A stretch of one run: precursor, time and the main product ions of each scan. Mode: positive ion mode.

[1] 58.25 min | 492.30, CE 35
319.19 = 9; 403.29 = 11; 404.31 = 16; 446.27 = 9; 449.31 = 8; 455.03 = 8; 456.20 = 19; 463.33 = 63; 464.35 = 50; 465.17 = 11;
472.13 = 8; 473.31 = 57; 474.25 = 100; 475.27 = 22

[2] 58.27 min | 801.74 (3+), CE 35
469.29 = 27; 547.81 = 16; 597.43 = 20; 723.97 = 22; 783.24 = 20; 895.47 = 12; 904.32 = 25; 939.57 = 15; 959.50 = 14; 968.44 = 26;
1041.83 = 33; 1106.53 = 12; 1115.06 = 100; 1115.69 = 51

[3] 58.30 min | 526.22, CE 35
340.21 = 100; 341.31 = 22; 356.22 = 7; 451.26 = 9; 452.28 = 4; 469.10 = 19; 470.19 = 9; 490.52 = 3; 496.82 = 4; 506.29 = 3;
507.31 = 21; 508.31 = 19; 509.26 = 5; 511.39 = 3

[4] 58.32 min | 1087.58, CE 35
360.13 = 4; 368.24 = 7; 481.31 = 12; 710.33 = 6; 727.31 = 11; 728.55 = 100; 840.62 = 10; 843.51 = 7; 924.55 = 4; 941.59 = 6;
959.33 = 3; 1052.65 = 3; 1069.49 = 14; 1070.58 = 4

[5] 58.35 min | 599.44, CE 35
175.06 = 45; 230.89 = 12; 232.39 = 22; 233.09 = 100; 290.49 = 36; 291.15 = 76; 309.11 = 15; 348.95 = 71; 367.31 = 12; 406.93 = 39;
425.36 = 9; 464.97 = 19; 541.16 = 14; 581.29 = 9

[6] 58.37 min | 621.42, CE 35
273.16 = 25; 331.22 = 45; 371.23 = 29; 387.27 = 20; 389.32 = 41; 429.30 = 53; 445.30 = 31; 447.40 = 21; 487.40 = 81; 503.38 = 24;
505.45 = 21; 545.44 = 100; 563.38 = 71; 603.48 = 28

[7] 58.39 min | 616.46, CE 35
233.04 = 9; 291.04 = 9; 349.00 = 9; 407.04 = 5; 599.17 = 100

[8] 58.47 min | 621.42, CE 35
331.27 = 26; 371.28 = 23; 387.20 = 22; 389.31 = 21; 429.33 = 44; 445.35 = 17; 447.37 = 15; 487.41 = 61; 503.37 = 18; 545.38 = 67;
546.45 = 18; 563.42 = 100; 564.49 = 18; 603.38 = 17

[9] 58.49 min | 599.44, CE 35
174.93 = 38; 230.92 = 10; 233.05 = 100; 290.13 = 19; 291.01 = 97; 309.18 = 15; 348.34 = 8; 349.04 = 69; 406.09 = 8; 406.75 = 16;
407.37 = 15; 464.77 = 7; 541.29 = 23; 581.14 = 34

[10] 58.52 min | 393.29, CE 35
376.29 = 100

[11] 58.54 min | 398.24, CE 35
170.95 = 16; 227.19 = 15; 245.13 = 19; 341.00 = 40; 342.14 = 34; 351.47 = 21; 353.49 = 12; 369.31 = 27; 378.63 = 17; 379.25 = 100;
380.29 = 76; 381.22 = 19; 382.34 = 28; 383.18 = 54

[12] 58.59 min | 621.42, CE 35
331.31 = 44; 371.22 = 30; 387.29 = 23; 389.30 = 36; 429.39 = 53; 445.40 = 20; 447.39 = 29; 487.36 = 100; 488.47 = 22; 503.29 = 18;
545.35 = 84; 546.61 = 21; 563.50 = 89; 603.34 = 43

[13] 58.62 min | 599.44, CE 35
174.92 = 30; 232.12 = 24; 233.04 = 100; 290.78 = 51; 291.40 = 24; 309.17 = 27; 348.62 = 39; 349.27 = 38; 407.16 = 24; 525.51 = 28;
559.22 = 24; 579.23 = 18; 581.15 = 71; 582.18 = 22

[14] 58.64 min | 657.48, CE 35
230.79 = 10; 232.46 = 21; 233.06 = 100; 290.92 = 97; 309.21 = 12; 348.16 = 12; 348.99 = 73; 367.24 = 13; 406.61 = 29; 407.29 = 29;
465.20 = 26; 523.00 = 13; 599.20 = 10; 639.10 = 16

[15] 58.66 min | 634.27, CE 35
448.30 = 100; 449.45 = 25; 462.35 = 7; 463.25 = 29; 464.43 = 12; 547.87 = 6; 590.37 = 8; 605.72 = 3; 606.56 = 4; 615.28 = 8;
616.23 = 6

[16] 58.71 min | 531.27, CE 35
157.00 = 7; 199.11 = 8; 205.20 = 6; 220.13 = 39; 235.23 = 100; 237.10 = 14; 243.11 = 39; 261.20 = 16; 279.15 = 9; 307.07 = 58;
397.27 = 40; 411.14 = 87; 512.40 = 6; 513.26 = 18

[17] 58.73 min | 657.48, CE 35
232.55 = 27; 233.16 = 100; 290.89 = 92; 348.33 = 16; 348.97 = 67; 367.15 = 11; 406.48 = 15; 407.19 = 42; 425.18 = 14; 465.15 = 22;
523.22 = 14; 598.97 = 11; 638.68 = 10; 639.39 = 11

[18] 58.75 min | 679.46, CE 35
331.34 = 25; 389.32 = 33; 429.36 = 33; 445.32 = 23; 447.45 = 30; 487.35 = 60; 505.40 = 21; 545.45 = 90; 546.57 = 24; 603.44 = 86;
604.58 = 29; 621.55 = 100; 622.56 = 33; 661.46 = 26

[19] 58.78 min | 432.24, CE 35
413.72 = 5; 415.08 = 100

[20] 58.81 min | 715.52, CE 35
232.37 = 17; 233.10 = 79; 290.90 = 100; 348.97 = 74; 406.28 = 16; 407.02 = 51; 425.27 = 13; 464.34 = 16; 465.14 = 36; 523.07 = 21;
580.98 = 16; 639.11 = 11; 657.21 = 18; 697.08 = 17

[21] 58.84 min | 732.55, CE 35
233.06 = 8; 290.99 = 13; 348.23 = 4; 348.99 = 10; 407.01 = 9; 465.04 = 6; 714.59 = 15; 715.30 = 100

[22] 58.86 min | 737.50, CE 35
331.18 = 40; 389.32 = 39; 447.39 = 26; 487.31 = 56; 503.44 = 36; 505.55 = 31; 545.30 = 77; 546.42 = 28; 561.44 = 29; 603.48 = 100;
661.58 = 79; 662.56 = 29; 679.59 = 72; 737.71 = 53

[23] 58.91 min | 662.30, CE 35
476.33 = 100; 477.37 = 19; 490.45 = 4; 492.46 = 11; 493.60 = 5; 603.51 = 13; 618.28 = 4; 634.35 = 3

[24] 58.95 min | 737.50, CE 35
387.37 = 28; 389.29 = 26; 429.36 = 30; 447.30 = 30; 487.49 = 51; 503.30 = 20; 545.46 = 65; 561.57 = 33; 563.58 = 26; 603.51 = 100;
619.56 = 24; 661.63 = 89; 679.54 = 87; 737.65 = 40

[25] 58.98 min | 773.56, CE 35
233.03 = 49; 290.88 = 100; 309.19 = 11; 348.43 = 15; 349.10 = 48; 406.84 = 77; 425.21 = 13; 464.60 = 12; 465.25 = 38; 522.84 = 29;
581.12 = 18; 599.32 = 8; 715.24 = 11; 755.33 = 11

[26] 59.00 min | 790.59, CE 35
232.85 = 4; 290.88 = 12; 348.32 = 4; 349.03 = 7; 406.62 = 5; 407.28 = 5; 464.38 = 4; 465.19 = 5; 523.13 = 3; 638.91 = 3;
772.67 = 16; 773.37 = 100

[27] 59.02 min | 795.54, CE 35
331.16 = 31; 389.24 = 33; 447.28 = 40; 487.45 = 33; 545.50 = 64; 563.60 = 28; 603.47 = 71; 604.42 = 28; 621.59 = 26; 661.51 = 87;
662.50 = 31; 719.50 = 100; 737.59 = 77; 795.64 = 87

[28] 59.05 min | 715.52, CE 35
291.12 = 100; 349.11 = 42; 407.23 = 77; 425.11 = 37; 464.69 = 35; 465.35 = 85; 473.48 = 55; 543.40 = 56; 578.86 = 39; 657.22 = 33;
670.59 = 31; 673.24 = 55; 697.18 = 39; 698.45 = 31

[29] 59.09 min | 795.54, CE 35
331.31 = 30; 447.29 = 30; 487.30 = 41; 503.46 = 30; 505.43 = 44; 545.45 = 64; 563.51 = 30; 603.51 = 84; 661.55 = 86; 662.57 = 49;
719.55 = 65; 737.56 = 100; 738.67 = 46; 795.71 = 73

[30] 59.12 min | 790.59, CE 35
290.79 = 11; 348.28 = 10; 349.14 = 8; 406.84 = 12; 464.28 = 6; 523.05 = 11; 772.49 = 4; 773.21 = 100

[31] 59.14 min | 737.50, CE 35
331.24 = 36; 389.13 = 45; 429.32 = 33; 503.41 = 28; 505.27 = 38; 545.39 = 47; 561.41 = 25; 563.39 = 20; 603.50 = 70; 661.63 = 100;
662.62 = 20; 679.41 = 82; 680.54 = 35; 737.62 = 20

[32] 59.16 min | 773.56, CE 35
232.95 = 100; 291.22 = 71; 407.04 = 57; 482.87 = 49; 580.20 = 51; 700.38 = 67; 714.60 = 95; 715.52 = 34; 738.41 = 79

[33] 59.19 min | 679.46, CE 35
273.33 = 29; 331.23 = 79; 389.32 = 49; 429.44 = 31; 447.37 = 44; 487.41 = 61; 503.53 = 41; 545.35 = 100; 546.51 = 29; 603.48 = 68;
621.39 = 88; 622.72 = 39; 632.52 = 32; 679.58 = 31

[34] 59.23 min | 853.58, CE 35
389.28 = 33; 447.32 = 29; 545.49 = 33; 563.55 = 27; 603.52 = 71; 619.43 = 40; 661.59 = 56; 677.63 = 30; 719.53 = 70; 720.76 = 29;
777.64 = 57; 778.66 = 33; 795.72 = 100; 853.75 = 86

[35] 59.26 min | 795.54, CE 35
331.10 = 27; 389.19 = 40; 545.47 = 36; 561.45 = 56; 563.50 = 47; 603.60 = 86; 621.85 = 30; 661.44 = 78; 679.58 = 35; 719.45 = 82;
720.48 = 31; 737.60 = 82; 738.67 = 41; 795.72 = 100

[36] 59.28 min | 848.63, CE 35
331.17 = 6; 349.38 = 4; 406.86 = 9; 464.84 = 7; 465.45 = 12; 495.39 = 3; 569.50 = 3; 712.11 = 4; 714.79 = 8; 830.60 = 22;
831.41 = 100

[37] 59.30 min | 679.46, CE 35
331.23 = 22; 389.28 = 21; 445.38 = 18; 487.37 = 48; 488.53 = 22; 503.44 = 29; 505.22 = 20; 545.45 = 100; 546.52 = 26; 603.70 = 55;
621.57 = 62; 622.39 = 24; 632.54 = 21; 679.64 = 19

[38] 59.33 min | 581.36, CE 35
170.89 = 9; 199.09 = 19; 213.21 = 26; 215.41 = 33; 243.18 = 33; 257.22 = 10; 259.20 = 15; 271.45 = 21; 303.02 = 21; 314.94 = 17;
331.28 = 54; 347.08 = 31; 469.34 = 100; 509.87 = 27

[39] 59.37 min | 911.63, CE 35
331.13 = 14; 603.67 = 17; 619.47 = 22; 621.84 = 13; 661.38 = 25; 662.43 = 13; 679.47 = 10; 719.50 = 23; 777.63 = 41; 835.65 = 33;
836.85 = 14; 853.55 = 32; 854.78 = 12; 911.75 = 100

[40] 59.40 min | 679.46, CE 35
273.13 = 40; 331.49 = 27; 389.29 = 58; 429.48 = 25; 445.41 = 18; 447.24 = 53; 487.62 = 65; 503.55 = 35; 505.06 = 22; 545.48 = 75;
563.69 = 42; 603.62 = 100; 621.53 = 39; 661.45 = 28

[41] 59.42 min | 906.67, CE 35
348.83 = 8; 617.59 = 4; 639.11 = 9; 697.33 = 19; 819.54 = 6; 888.31 = 11; 889.16 = 100

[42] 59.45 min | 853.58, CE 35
389.15 = 25; 447.29 = 47; 545.42 = 63; 563.53 = 22; 603.55 = 34; 621.53 = 23; 661.57 = 57; 662.81 = 31; 719.83 = 53; 778.00 = 100;
796.02 = 22; 796.76 = 22; 835.48 = 34; 853.47 = 53

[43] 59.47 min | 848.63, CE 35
541.17 = 20; 661.74 = 14; 773.46 = 14; 831.39 = 100

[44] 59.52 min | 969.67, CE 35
503.30 = 21; 603.55 = 27; 621.72 = 27; 661.58 = 24; 719.73 = 35; 777.73 = 52; 778.75 = 23; 795.63 = 24; 835.79 = 57; 836.83 = 21;
893.70 = 59; 894.75 = 22; 911.82 = 25; 969.86 = 100

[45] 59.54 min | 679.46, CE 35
273.22 = 25; 331.36 = 30; 387.12 = 25; 389.40 = 37; 429.34 = 38; 447.24 = 46; 487.43 = 68; 503.14 = 31; 505.46 = 31; 545.42 = 90;
561.51 = 26; 603.49 = 90; 621.36 = 100; 661.61 = 43

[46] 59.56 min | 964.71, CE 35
348.86 = 13; 406.84 = 5; 639.04 = 10; 657.43 = 6; 889.42 = 13; 907.68 = 5; 947.12 = 100; 947.72 = 9

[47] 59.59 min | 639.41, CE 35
213.07 = 8; 243.12 = 9; 287.20 = 25; 359.21 = 29; 375.18 = 30; 387.08 = 11; 491.17 = 7; 513.35 = 49; 514.64 = 7; 553.51 = 100;
554.72 = 16; 567.81 = 18; 581.44 = 14; 621.55 = 14

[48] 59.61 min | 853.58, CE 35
331.45 = 27; 447.24 = 32; 545.43 = 32; 603.56 = 38; 619.66 = 24; 661.60 = 37; 679.41 = 24; 719.76 = 83; 720.64 = 27; 777.70 = 59;
778.55 = 38; 795.77 = 27; 806.63 = 79; 853.80 = 100

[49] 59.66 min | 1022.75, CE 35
348.97 = 8; 464.56 = 11; 465.38 = 10; 483.51 = 5; 599.49 = 5; 639.14 = 11; 657.90 = 5; 695.93 = 9; 696.65 = 23; 773.17 = 5;
850.86 = 7; 871.43 = 5; 1005.29 = 100; 1005.96 = 5

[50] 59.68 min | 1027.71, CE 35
619.64 = 11; 621.60 = 11; 719.51 = 21; 737.47 = 13; 777.49 = 15; 793.83 = 10; 795.68 = 11; 835.67 = 23; 893.63 = 11; 894.83 = 12;
911.83 = 15; 951.78 = 17; 969.81 = 16; 1027.88 = 100

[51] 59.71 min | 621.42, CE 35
329.30 = 19; 331.23 = 38; 389.45 = 54; 429.31 = 92; 444.93 = 21; 447.43 = 57; 487.23 = 100; 488.46 = 25; 503.55 = 20; 505.58 = 15;
545.34 = 58; 546.07 = 30; 563.52 = 94; 564.59 = 36

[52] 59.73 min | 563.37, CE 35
274.24 = 13; 313.21 = 15; 330.29 = 11; 371.53 = 20; 387.02 = 9; 388.26 = 10; 429.35 = 31; 430.46 = 41; 487.41 = 100; 504.60 = 16;
505.42 = 17; 544.21 = 9; 545.09 = 21; 545.86 = 19

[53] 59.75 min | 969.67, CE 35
332.02 = 17; 447.46 = 23; 561.35 = 12; 562.57 = 12; 719.75 = 11; 737.67 = 12; 777.41 = 12; 793.89 = 17; 795.86 = 21; 835.72 = 13;
893.65 = 11; 910.19 = 17; 911.95 = 20; 969.92 = 100

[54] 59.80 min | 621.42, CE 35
331.05 = 47; 332.16 = 17; 371.33 = 22; 389.04 = 35; 429.28 = 43; 445.36 = 20; 447.31 = 26; 487.48 = 100; 505.36 = 16; 545.28 = 67;
546.45 = 16; 562.96 = 21; 563.62 = 39; 603.70 = 25

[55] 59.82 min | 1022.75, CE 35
523.29 = 16; 524.33 = 18; 675.08 = 8; 1005.19 = 100

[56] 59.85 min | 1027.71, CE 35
291.21 = 10; 389.44 = 20; 564.60 = 19; 662.34 = 10; 677.68 = 12; 679.49 = 16; 720.16 = 40; 737.40 = 12; 854.13 = 13; 893.69 = 22;
952.98 = 41; 969.85 = 44; 990.78 = 29; 1027.70 = 100

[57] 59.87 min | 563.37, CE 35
271.36 = 25; 273.42 = 47; 341.38 = 42; 359.16 = 35; 371.34 = 26; 388.39 = 33; 389.51 = 100; 429.41 = 85; 448.57 = 36; 475.20 = 45;
486.64 = 34; 487.37 = 35; 505.41 = 92; 521.06 = 27

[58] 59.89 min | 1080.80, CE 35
483.41 = 94; 523.08 = 30; 638.04 = 39; 697.08 = 31; 715.50 = 27; 754.92 = 27; 813.66 = 15; 919.48 = 18; 928.68 = 38; 984.91 = 23;
1037.17 = 54; 1062.89 = 100; 1063.65 = 57

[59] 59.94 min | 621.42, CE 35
273.24 = 30; 331.24 = 36; 371.27 = 64; 387.28 = 24; 389.29 = 45; 429.38 = 68; 445.35 = 29; 447.39 = 31; 487.43 = 90; 503.46 = 37;
545.51 = 97; 546.53 = 29; 563.40 = 100; 603.56 = 30

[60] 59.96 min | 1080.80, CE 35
507.23 = 42; 523.03 = 17; 638.84 = 47; 679.46 = 100; 717.50 = 22; 754.57 = 32; 950.93 = 45; 1034.46 = 28; 1062.81 = 52; 1063.59 = 80

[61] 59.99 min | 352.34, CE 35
127.11 = 6; 311.25 = 100; 328.19 = 9; 328.97 = 37

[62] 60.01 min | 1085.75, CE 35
390.35 = 18; 447.60 = 12; 487.60 = 26; 603.70 = 12; 677.65 = 33; 736.62 = 13; 777.63 = 20; 948.99 = 14; 968.88 = 13; 970.80 = 43;
1009.65 = 27; 1028.81 = 20; 1039.77 = 18; 1085.87 = 100

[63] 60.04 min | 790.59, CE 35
275.01 = 7; 291.06 = 6; 367.04 = 9; 407.13 = 3; 501.40 = 4; 581.26 = 7; 603.45 = 3; 644.56 = 3; 685.90 = 3; 747.67 = 3;
754.85 = 8; 773.25 = 100; 774.37 = 5; 775.31 = 6

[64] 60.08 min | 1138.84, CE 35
581.04 = 25; 738.24 = 32; 738.85 = 67; 812.83 = 100; 813.79 = 25; 895.91 = 36; 979.27 = 53; 1065.59 = 21; 1103.20 = 19; 1105.48 = 99;
1119.85 = 50; 1121.06 = 23

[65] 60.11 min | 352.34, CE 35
127.01 = 7; 282.24 = 4; 310.69 = 29; 311.36 = 100; 328.89 = 77; 334.24 = 4

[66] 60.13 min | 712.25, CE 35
356.30 = 3; 446.33 = 6; 526.32 = 41; 527.31 = 10; 540.27 = 4; 541.71 = 25; 542.41 = 100; 543.39 = 27

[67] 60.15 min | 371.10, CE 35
353.40 = 3; 355.13 = 100

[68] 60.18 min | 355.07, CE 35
267.12 = 100; 284.90 = 15; 313.13 = 6; 330.97 = 3; 337.22 = 7; 339.03 = 4

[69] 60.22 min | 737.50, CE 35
331.22 = 36; 389.39 = 34; 448.37 = 27; 487.55 = 54; 545.48 = 100; 561.43 = 35; 563.37 = 39; 603.50 = 75; 621.54 = 36; 661.61 = 67;
679.92 = 40; 716.08 = 45; 719.48 = 31; 737.72 = 59

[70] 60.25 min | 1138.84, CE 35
602.17 = 49; 658.60 = 38; 738.42 = 83; 750.21 = 33; 813.15 = 23; 870.72 = 22; 938.48 = 38; 951.63 = 50; 1010.72 = 35; 1033.27 = 25;
1047.16 = 26; 1083.48 = 22; 1108.64 = 34; 1120.22 = 100

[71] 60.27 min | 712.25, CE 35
356.19 = 3; 446.36 = 5; 526.26 = 29; 527.27 = 7; 542.28 = 100; 543.47 = 25

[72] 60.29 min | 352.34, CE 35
127.04 = 4; 311.23 = 100; 328.35 = 15; 329.15 = 42; 334.27 = 5

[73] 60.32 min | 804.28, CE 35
497.18 = 4; 538.46 = 13; 539.44 = 4; 604.29 = 84; 605.43 = 23; 618.33 = 75; 619.49 = 22; 631.98 = 3; 633.59 = 27; 634.40 = 100;
635.39 = 30; 676.49 = 8; 709.38 = 5; 776.21 = 4

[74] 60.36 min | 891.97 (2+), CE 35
454.32 = 7; 579.28 = 9; 583.23 = 7; 678.30 = 11; 696.38 = 38; 697.44 = 9; 728.50 = 8; 770.97 = 38; 771.58 = 44; 1087.03 = 7;
1087.71 = 100; 1088.78 = 46; 1186.69 = 16; 1187.80 = 9

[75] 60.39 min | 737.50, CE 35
487.72 = 33; 503.42 = 33; 545.53 = 49; 561.60 = 35; 563.38 = 74; 603.52 = 100; 661.59 = 76; 662.62 = 48; 679.66 = 68; 715.72 = 37;
716.92 = 53; 718.99 = 64; 720.13 = 31; 737.53 = 65

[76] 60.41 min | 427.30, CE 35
273.15 = 9; 307.31 = 14; 343.27 = 9; 359.12 = 10; 367.68 = 12; 371.40 = 12; 380.82 = 35; 381.45 = 20; 385.98 = 28; 408.01 = 14;
408.68 = 41; 409.31 = 100; 410.15 = 11; 417.91 = 8

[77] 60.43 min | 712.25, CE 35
356.28 = 4; 526.34 = 36; 527.45 = 6; 542.26 = 100; 543.39 = 21; 693.44 = 4; 694.31 = 6

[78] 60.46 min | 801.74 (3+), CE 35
469.31 = 19; 548.00 = 14; 597.44 = 9; 604.42 = 8; 724.01 = 16; 732.89 = 6; 904.04 = 11; 939.60 = 15; 959.22 = 7; 968.24 = 39;
1041.80 = 22; 1106.48 = 12; 1115.29 = 100; 1196.63 = 8

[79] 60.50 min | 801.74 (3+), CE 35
469.29 = 21; 547.87 = 13; 597.44 = 11; 632.86 = 7; 724.07 = 16; 790.01 = 7; 904.16 = 19; 939.62 = 12; 959.69 = 7; 967.91 = 26;
968.55 = 14; 1041.71 = 22; 1106.33 = 11; 1115.29 = 100

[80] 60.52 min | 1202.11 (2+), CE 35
580.34 = 25; 710.51 = 31; 939.52 = 10; 1139.75 = 12; 1184.88 = 15; 1201.91 = 27; 1309.90 = 12; 1380.67 = 12; 1464.93 = 11; 1693.64 = 17;
1823.97 = 99; 1824.98 = 100; 1923.05 = 19; 1924.21 = 18

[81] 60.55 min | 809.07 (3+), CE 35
710.58 = 6; 763.14 = 8; 787.32 = 7; 791.02 = 7; 923.88 = 41; 973.34 = 36; 974.34 = 7; 1031.10 = 18; 1086.16 = 14; 1086.95 = 10;
1095.32 = 100; 1096.23 = 34; 1144.80 = 23; 1145.59 = 18

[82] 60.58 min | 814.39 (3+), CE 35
710.44 = 20; 794.98 = 46; 802.81 = 43; 866.97 = 18; 931.66 = 44; 981.33 = 68; 1038.99 = 30; 1086.02 = 31; 1094.33 = 100; 1095.28 = 34;
1103.22 = 73; 1103.91 = 95; 1143.93 = 20; 1153.07 = 56

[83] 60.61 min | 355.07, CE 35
266.98 = 100; 284.96 = 17; 337.14 = 3

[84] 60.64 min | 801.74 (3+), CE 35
469.40 = 14; 547.98 = 10; 597.33 = 8; 632.81 = 10; 724.15 = 17; 733.07 = 8; 790.27 = 9; 904.15 = 20; 939.71 = 15; 967.91 = 20;
968.62 = 13; 1041.59 = 12; 1042.21 = 10; 1115.33 = 100

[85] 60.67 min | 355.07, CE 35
267.08 = 100; 284.93 = 14; 336.87 = 5; 339.00 = 5

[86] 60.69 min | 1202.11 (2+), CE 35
580.12 = 22; 710.53 = 24; 1023.70 = 14; 1024.57 = 15; 1139.90 = 14; 1184.58 = 21; 1185.29 = 14; 1309.79 = 19; 1380.83 = 24; 1823.51 = 22;
1824.17 = 71; 1825.13 = 100; 1922.96 = 14; 1924.06 = 15

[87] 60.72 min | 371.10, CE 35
352.64 = 4; 353.31 = 3; 355.05 = 100

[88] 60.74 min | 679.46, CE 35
508.85 = 41; 562.42 = 26; 580.96 = 48; 603.72 = 47; 611.04 = 30; 616.97 = 33; 633.24 = 47; 634.24 = 28; 636.07 = 39; 640.66 = 36;
659.13 = 71; 660.93 = 66; 661.59 = 100; 667.29 = 33

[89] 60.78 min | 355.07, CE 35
267.07 = 100; 284.97 = 13; 339.05 = 5

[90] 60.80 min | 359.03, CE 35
268.07 = 5; 268.98 = 12; 270.02 = 16; 271.13 = 15; 287.97 = 4; 299.25 = 6; 312.29 = 6; 327.06 = 8; 331.10 = 6; 338.91 = 3;
340.38 = 21; 341.01 = 100; 342.33 = 6

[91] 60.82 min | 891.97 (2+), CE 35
578.90 = 7; 579.59 = 10; 583.36 = 10; 597.44 = 8; 678.31 = 23; 696.56 = 48; 697.55 = 9; 728.73 = 7; 771.27 = 63; 873.59 = 8;
1087.63 = 100; 1088.73 = 65; 1186.78 = 24; 1187.97 = 7

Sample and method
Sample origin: Homo sapiens
Instrument: Thermo LTQ XL
Study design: In-gel proteomic characterization of pooled exercise-induced sweat to deepen coverage of the sweat protein content. Pooled sweat was separated on two SDS-PAGE gels with different loading (peptide-based vs protein-based), and gel slices were analysed.
Sample: treatment: exercise on treadmill; fraction: gel slice E; method: gel loaded with 2ug_Protein; material: sweat; chromatography: Reversed phase; Easy-Spray PepMap 50µm x 150µm, 100Å, 2µm
Project: The in-gel proteomic characterization of exercise-induced sweat - (part III)
Repository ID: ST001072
